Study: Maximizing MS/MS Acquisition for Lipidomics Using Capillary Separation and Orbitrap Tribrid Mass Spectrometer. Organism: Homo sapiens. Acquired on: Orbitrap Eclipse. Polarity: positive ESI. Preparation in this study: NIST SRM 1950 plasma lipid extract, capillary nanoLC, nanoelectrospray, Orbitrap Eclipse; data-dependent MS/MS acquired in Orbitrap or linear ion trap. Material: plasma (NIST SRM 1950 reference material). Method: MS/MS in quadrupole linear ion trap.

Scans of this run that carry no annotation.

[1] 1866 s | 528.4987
102.1261/1.00;104.1071/0.10;184.0150/0.21;469.1561/0.05
510.3351/0.11

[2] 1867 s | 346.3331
56.9550/0.70;66.9530/0.52;69.0340/0.85;81.0181/0.82
83.0021/0.73;85.0630/0.51;87.0641/0.82;95.0450/0.69
97.0750/0.58;121.0620/1.00

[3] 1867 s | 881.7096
184.0510/1.00;185.0490/0.30;186.1181/0.22;187.0230/0.05

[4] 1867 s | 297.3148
54.9491/0.25;56.9611/0.32;69.0731/0.24;73.0300/0.24
91.0320/0.27;224.9371/0.41;226.0640/0.23;227.0450/1.00
229.0730/0.25;283.0340/0.18

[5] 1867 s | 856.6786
86.0380/0.13;146.9140/0.09;184.1010/1.00;185.1340/0.05
673.6320/0.52;797.5790/0.27

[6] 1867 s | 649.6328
252.2230/0.06;253.2960/0.06;264.2640/1.00;265.2141/0.79
282.2960/0.22;283.2901/0.11;613.6780/0.07;631.6470/0.21
649.6340/0.91

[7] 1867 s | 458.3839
74.0450/0.15;108.9551/0.17;119.0460/0.15;127.1661/0.94
153.0730/0.18;181.1131/0.40;185.0830/0.26;199.0110/0.35
203.0311/0.67;308.2340/1.00

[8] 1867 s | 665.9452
184.0760/0.38;415.7831/0.31;457.4430/0.25;457.8101/0.60
514.7420/0.75;515.1801/0.23;541.9240/1.00;623.8250/0.50
624.2030/0.35;647.4261/0.23

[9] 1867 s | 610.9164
73.0560/0.14;222.0640/0.15;262.2520/0.32;264.2021/0.90
285.9791/0.17;300.1561/0.12;355.0190/0.67;356.0540/1.00
426.7940/0.19;510.9500/0.19

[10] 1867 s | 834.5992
184.1501/1.00;651.6170/0.13;775.7000/0.07

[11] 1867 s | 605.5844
81.0400/0.11;95.0300/0.12;97.0911/0.08;264.2510/0.10
299.2671/0.95;346.3521/1.00;365.4450/0.09;570.6170/0.78
587.6660/0.49;605.5850/0.67

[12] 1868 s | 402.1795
99.1090/0.60;149.0181/0.30;221.0600/0.40;222.0940/0.55
225.0290/0.80;225.9920/0.95;239.0730/0.60;240.0231/0.66
295.9920/1.00;300.0410/0.39
